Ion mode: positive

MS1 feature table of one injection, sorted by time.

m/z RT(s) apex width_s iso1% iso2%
517.419 1035 1.3e2 5 - -
598.496 1035 1.2e2 11 - -
461.371 1035 9.4e1 4 - -
686.622 1035 9.4e1 4 - -
597.596 1035 8.0e1 12 - -
663.631 1035 7.7e1 10 - -
426.394 1035 7.1e1 3 - -
704.521 1035 6.6e1 3 - -
431.324 1035 5.6e1 7 - -
547.364 1035 5.1e1 3 - -
458.352 1035 4.7e1 5 - -
542.550 1035 4.1e1 4 - -
525.497 1035 1.3e2 13 - -
567.539 1035 1.2e2 13 - -
443.325 1035 1.1e2 28 - -
491.418 1035 1.1e2 4 - -
420.327 1035 1.0e2 14 - -
407.324 1035 9.8e1 13 - -
671.566 1035 9.2e1 3 - -
427.388 1035 5.4e1 11 - -
499.499 1035 4.4e1 6 - -
424.355 1036 1.4e2 6 - -
558.471 1036 1.2e2 3 - -
527.415 1036 1.2e2 12 - -
714.640 1036 9.8e1 3 - -
644.457 1036 7.4e1 5 - -
630.457 1036 5.3e1 7 - -
513.510 1036 3.8e1 5 - -
493.434 1036 1.1e2 4 - -
638.623 1036 1.0e2 5 - -
497.468 1036 8.8e1 4 - -
691.649 1036 8.0e1 5 - -
644.473 1036 6.9e1 9 - -
471.354 1036 5.9e1 6 - -
732.689 1036 5.6e1 5 - -
670.582 1037 1.3e2 7 - -
623.597 1037 1.2e2 9 - -
555.440 1037 8.8e1 9 - -
659.488 1037 8.0e1 4 - -
349.280 1037 4.9e1 4 - -
385.284 1037 4.3e1 4 - -
674.632 1037 1.2e2 3 - -
559.470 1037 1.1e2 12 - -
380.320 1037 9.6e1 21 - -
637.620 1037 8.2e1 10 - -
397.329 1037 7.8e1 6 - -
448.366 1037 7.1e1 4 - -
525.397 1037 6.0e1 3 - -
331.203 1037 3.8e1 6 - -
621.589 1038 1.3e2 10 - -
703.522 1038 1.0e2 14 - -
666.651 1038 9.2e1 6 - -
501.394 1038 9.0e1 34 - -
425.366 1038 8.6e1 5 - -
724.608 1038 6.6e1 4 - -
416.307 1038 4.5e1 4 - -
528.534 1038 4.4e1 6 - -
664.639 1038 1.4e2 9 - -
649.603 1038 1.1e2 6 - -
513.404 1038 1.0e2 6 - -
696.603 1038 8.8e1 3 - -
568.457 1038 8.3e1 3 - -
706.683 1038 8.0e1 19 - -
651.631 1038 7.0e1 5 - -
102.090 1038 6.4e1 4 - -
716.671 1038 6.2e1 5 - -
689.164 1038 4.7e1 7 - -
612.166 1038 4.3e1 8 - -
505.429 1039 1.4e2 28 - -
553.520 1039 1.3e2 4 - -
467.411 1039 1.0e2 5 - -
643.553 1039 9.9e1 10 - -
583.470 1039 9.4e1 7 - -
569.455 1039 8.8e1 5 - -
714.656 1039 6.1e1 3 - -
403.289 1039 5.5e1 4 - -
745.552 1039 5.0e1 3 - -
472.380 1039 4.8e1 3 - -
690.648 1039 1.2e2 10 - -
700.198 1039 1.2e2 8 - -
530.437 1039 1.1e2 4 - -
616.449 1039 9.1e1 12 - -
541.430 1039 9.1e1 5 - -
405.308 1039 8.8e1 28 - -
489.326 1039 8.5e1 3 - -
624.518 1039 6.9e1 4 - -
555.539 1039 6.7e1 7 - -
411.353 1039 6.3e1 3 - -
584.591 1039 5.7e1 5 - -
354.277 1039 5.7e1 5 - -
701.189 1039 5.5e1 4 - -
511.382 1039 5.1e1 7 - -
499.488 1039 4.7e1 5 - -
367.309 1039 4.3e1 3 - -
654.562 1040 1.3e2 7 - -
581.558 1040 1.3e2 18 - -
659.496 1040 8.8e1 5 - -
436.380 1040 8.2e1 7 - -
642.191 1040 7.7e1 3 - -
686.517 1040 6.8e1 4 - -
513.496 1040 4.8e1 5 - -
195.124 1040 4.2e1 7 - -
358.260 1040 4.2e1 5 - -
603.521 1040 1.2e2 3 - -
641.535 1040 9.8e1 7 - -
449.371 1040 9.1e1 6 - -
417.309 1040 8.2e1 13 - -
447.352 1040 8.2e1 8 - -
539.400 1040 5.3e1 6 - -
458.350 1040 4.4e1 5 - -
535.472 1041 1.4e2 4 - -
487.367 1041 1.3e2 16 - -
658.600 1041 1.2e2 5 - -
464.406 1041 1.1e2 8 - -
453.399 1041 8.9e1 5 - -
649.622 1041 8.3e1 3 - -
948.687 1041 6.6e1 7 78 -
693.468 1041 6.6e1 9 - -
800.616 1041 5.1e1 8 - -
691.672 1041 4.8e1 3 - -
416.297 1041 4.7e1 5 - -
547.365 1041 4.4e1 4 - -
605.559 1041 1.2e2 5 - -
391.282 1041 1.0e2 20 - -
467.416 1041 9.0e1 10 - -
625.622 1041 7.4e1 3 - -
953.649 1041 6.7e1 7 - -
754.643 1041 6.1e1 5 - -
555.552 1041 5.9e1 11 - -
833.207 1041 5.1e1 6 - -
799.634 1041 5.0e1 4 - -
543.430 1042 1.2e2 3 - -
569.465 1042 9.3e1 4 - -
704.666 1042 9.2e1 7 - -
612.153 1042 8.2e1 4 - -
703.535 1042 8.1e1 6 - -
470.440 1042 7.3e1 5 - -
747.553 1042 7.1e1 5 - -
527.523 1042 6.1e1 18 - -
383.322 1042 5.8e1 8 - -
832.219 1042 5.8e1 4 - -
553.430 1042 4.9e1 6 - -
999.248 1042 4.7e1 4 - -
904.667 1042 1.2e2 6 55 -
678.659 1042 1.0e2 4 - -
909.612 1042 9.8e1 5 - -
724.622 1042 8.0e1 7 - -
554.440 1042 7.9e1 8 - -
692.673 1042 6.9e1 6 - -
653.526 1042 6.5e1 4 - -
367.307 1042 5.4e1 15 - -
518.448 1043 1.4e2 12 - -
335.272 1043 1.3e2 65 - -
476.402 1043 1.2e2 40 - -
479.416 1043 1.2e2 33 - -
461.365 1043 1.2e2 9 - -
676.641 1043 1.2e2 18 - -
530.445 1043 1.2e2 4 - -
587.499 1043 1.0e2 4 - -
865.603 1043 1.0e2 6 - -
453.395 1043 9.6e1 7 - -
671.558 1043 9.6e1 8 - -
486.383 1043 7.9e1 3 - -
406.324 1043 7.3e1 7 - -
470.452 1043 6.7e1 5 - -
675.502 1043 6.4e1 11 - -
699.198 1043 6.3e1 4 - -
680.672 1043 5.9e1 4 - -
653.648 1043 4.9e1 8 - -
672.607 1043 1.3e2 5 - -
495.447 1043 1.2e2 13 - -
516.428 1043 1.1e2 19 - -
595.579 1043 1.0e2 6 - -
447.344 1043 8.8e1 6 - -
500.394 1043 6.9e1 8 - -
790.564 1043 6.6e1 5 - -
711.607 1043 6.5e1 6 - -
635.597 1044 1.3e2 6 - -
495.440 1044 1.2e2 9 - -
712.609 1044 1.1e2 8 - -
688.640 1044 9.2e1 9 - -
611.495 1044 8.8e1 5 - -
352.294 1044 5.0e1 6 - -
998.256 1044 4.9e1 4 - -
611.172 1044 4.9e1 6 - -
398.348 1044 4.7e1 10 - -
385.276 1044 4.2e1 4 - -
821.567 1044 1.2e2 5 - -
463.384 1044 1.2e2 42 - -
451.387 1044 1.2e2 8 - -
575.515 1044 1.1e2 4 - -
501.400 1044 9.3e1 4 - -
460.359 1044 6.5e1 5 - -
717.534 1044 6.4e1 10 - -
720.699 1044 5.7e1 5 - -
761.553 1044 5.3e1 6 - -
752.659 1044 5.2e1 6 - -
587.476 1045 1.3e2 5 - -
450.385 1045 9.9e1 4 - -
498.483 1045 9.1e1 4 - -
422.359 1045 8.8e1 27 - -
456.435 1045 5.8e1 8 - -
830.629 1045 5.5e1 4 - -
556.564 1045 4.8e1 7 - -
382.330 1045 4.8e1 8 - -
661.614 1045 1.0e2 10 - -
569.449 1045 8.8e1 8 - -
774.602 1045 8.2e1 6 - -
431.319 1045 6.0e1 9 - -
368.308 1045 5.9e1 3 - -
513.504 1045 4.7e1 6 - -
182.189 1045 4.3e1 15 - -
441.352 1046 1.3e2 4 - -
553.528 1046 1.3e2 7 - -
584.474 1046 1.3e2 9 - -
587.492 1046 1.2e2 5 - -
530.438 1046 1.1e2 3 - -
488.394 1046 1.1e2 40 - -
778.537 1046 8.6e1 4 - -
515.416 1046 8.6e1 4 - -
786.606 1046 8.0e1 13 - -
500.400 1046 7.7e1 3 - -
764.506 1046 7.2e1 7 - -
409.339 1046 6.9e1 5 - -
102.090 1046 6.9e1 13 - -
533.344 1046 6.4e1 12 - -
352.298 1046 5.5e1 9 - -
640.548 1046 1.4e2 9 - -
563.513 1046 1.4e2 3 - -
777.549 1046 1.2e2 7 - -
543.437 1046 1.2e2 14 - -
658.600 1046 1.1e2 8 - -
692.653 1046 1.1e2 6 - -
407.325 1046 1.0e2 11 - -
655.547 1046 9.8e1 12 - -
597.494 1046 9.5e1 5 - -
437.373 1046 8.6e1 4 - -
832.210 1046 8.0e1 15 - -
420.337 1046 8.0e1 9 - -
583.576 1046 7.7e1 10 - -
675.636 1046 7.1e1 18 - -
484.471 1046 6.6e1 9 - -
734.523 1046 6.1e1 3 - -
621.405 1046 4.3e1 3 - -
500.501 1046 4.0e1 5 - -
609.585 1047 1.2e2 10 - -
633.589 1047 1.0e2 5 - -
511.482 1047 1.0e2 7 - -
568.458 1047 9.1e1 5 - -
395.327 1047 8.8e1 24 - -
569.442 1047 7.7e1 4 - -
435.356 1047 6.8e1 20 - -
660.473 1047 6.8e1 9 - -
434.357 1047 5.7e1 15 - -
830.643 1047 5.2e1 4 - -
511.370 1047 5.1e1 4 - -
103.958 1047 3.5e1 4 - -
539.507 1047 1.3e2 15 - -
610.502 1047 9.5e1 4 - -
742.587 1047 9.1e1 3 - -
726.617 1047 8.9e1 16 - -
474.381 1047 7.9e1 6 - -
394.336 1047 7.5e1 9 - -
541.528 1047 7.0e1 7 - -
751.494 1047 5.7e1 4 - -
644.586 1048 1.4e2 7 - -
613.508 1048 1.3e2 11 - -
473.359 1048 1.2e2 20 - -
462.390 1048 8.6e1 14 - -
393.307 1048 8.0e1 4 - -
669.549 1048 7.9e1 5 - -
555.440 1048 7.5e1 4 - -
833.214 1048 7.3e1 16 - -
619.425 1048 5.2e1 6 - -
749.495 1048 5.1e1 8 - -
322.286 1048 4.9e1 9 - -
689.500 1048 1.3e2 4 - -
525.492 1048 1.2e2 11 - -
733.526 1048 1.1e2 3 - -
712.598 1048 1.0e2 19 - -
643.537 1048 1.0e2 4 - -
679.653 1048 6.6e1 10 - -
623.595 1049 1.2e2 6 - -
740.618 1049 8.9e1 12 - -
527.518 1049 6.4e1 3 - -
744.570 1049 6.3e1 6 - -
610.164 1049 5.8e1 5 - -
716.518 1049 5.2e1 3 - -
418.319 1049 5.1e1 4 - -
761.538 1049 5.0e1 3 - -
654.558 1049 1.4e2 5 - -
652.639 1049 1.3e2 9 - -
575.505 1049 1.2e2 6 - -
690.662 1049 9.1e1 9 - -
446.328 1049 6.8e1 4 - -
569.555 1049 6.6e1 5 - -
745.569 1049 5.7e1 9 - -
444.336 1049 5.5e1 5 - -
472.366 1049 4.9e1 6 - -
368.301 1049 4.6e1 5 - -
544.452 1050 1.4e2 6 - -
486.385 1050 7.7e1 5 - -
371.275 1050 7.7e1 6 - -
607.571 1050 1.3e2 9 - -
621.586 1050 1.2e2 6 - -
688.633 1050 1.2e2 20 - -
559.466 1050 1.1e2 8 - -
647.592 1050 1.1e2 6 - -
678.654 1050 1.1e2 10 - -
470.448 1050 7.7e1 8 - -
617.436 1050 7.4e1 4 - -
638.528 1050 7.2e1 5 - -
651.523 1050 6.8e1 7 - -
456.435 1050 6.3e1 6 - -
768.637 1050 6.0e1 3 - -
570.579 1050 5.8e1 3 - -
383.323 1050 5.6e1 10 - -
451.381 1051 1.1e2 4 - -
747.552 1051 8.8e1 6 - -
703.529 1051 8.7e1 5 - -
437.370 1051 8.5e1 8 - -
705.498 1051 6.9e1 5 - -
677.638 1051 6.9e1 5 - -
484.479 1051 5.3e1 6 - -
717.530 1051 4.7e1 4 - -
418.325 1051 3.9e1 7 - -
593.561 1051 1.3e2 8 - -
491.411 1051 1.3e2 5 - -
657.550 1051 1.1e2 4 - -
517.428 1051 1.0e2 6 - -
610.502 1051 9.7e1 7 - -
450.395 1051 9.7e1 12 - -
467.416 1051 9.4e1 7 - -
498.487 1051 9.2e1 8 - -
663.629 1051 8.2e1 4 - -
497.469 1051 8.1e1 8 - -
730.686 1051 7.5e1 4 - -
702.661 1051 7.5e1 13 - -
639.516 1051 7.3e1 4 - -
541.425 1051 6.8e1 4 - -
474.386 1051 6.7e1 6 - -
411.349 1051 6.4e1 4 - -
689.652 1051 5.6e1 8 - -
763.516 1051 5.5e1 6 - -
755.623 1051 4.6e1 5 - -
530.438 1052 1.3e2 5 - -
617.554 1052 1.1e2 8 - -
696.595 1052 1.0e2 6 - -
722.573 1052 8.0e1 9 - -
511.489 1052 7.9e1 4 - -
405.312 1052 6.7e1 11 - -
527.526 1052 5.8e1 6 - -
718.701 1052 4.7e1 5 - -
427.380 1052 4.6e1 4 - -
512.397 1052 1.4e2 17 - -
597.479 1052 1.3e2 9 - -
633.572 1052 1.2e2 4 - -
490.417 1052 1.1e2 16 - -
447.355 1052 1.0e2 10 - -
638.639 1052 1.0e2 4 - -
724.597 1052 7.0e1 6 - -
417.309 1052 7.0e1 6 - -
611.613 1052 6.2e1 7 - -
788.576 1052 5.7e1 4 - -
336.290 1052 5.0e1 4 - -
398.356 1052 4.9e1 8 - -
598.501 1053 1.2e2 5 - -
462.385 1053 8.2e1 9 - -
436.375 1053 8.1e1 13 - -
583.462 1053 8.0e1 7 - -
611.500 1053 7.7e1 12 - -
790.575 1053 6.8e1 7 - -
528.536 1053 4.9e1 3 - -
533.459 1053 1.4e2 38 - -
525.493 1053 1.1e2 5 - -
451.386 1053 1.0e2 3 - -
616.450 1053 8.8e1 7 - -
448.380 1053 8.3e1 5 - -
597.594 1053 7.2e1 8 - -
433.333 1053 6.2e1 5 - -
479.423 1054 1.3e2 3 - -
567.547 1054 1.1e2 5 - -
491.420 1054 1.1e2 4 - -
463.387 1054 1.0e2 8 - -
453.400 1054 9.3e1 4 - -
704.673 1054 8.1e1 12 - -
541.533 1054 6.7e1 5 - -
426.391 1054 6.6e1 12 - -
800.621 1054 5.8e1 3 - -
718.687 1054 5.8e1 5 - -
705.666 1054 5.2e1 5 - -
354.279 1054 5.1e1 9 - -
904.693 1054 4.9e1 5 - -
352.294 1054 4.4e1 5 - -
427.389 1054 4.3e1 3 - -
558.472 1054 1.4e2 29 - -
680.625 1054 1.2e2 4 - -
629.524 1054 1.2e2 8 - -
425.359 1054 1.1e2 7 - -
527.415 1054 1.1e2 10 - -
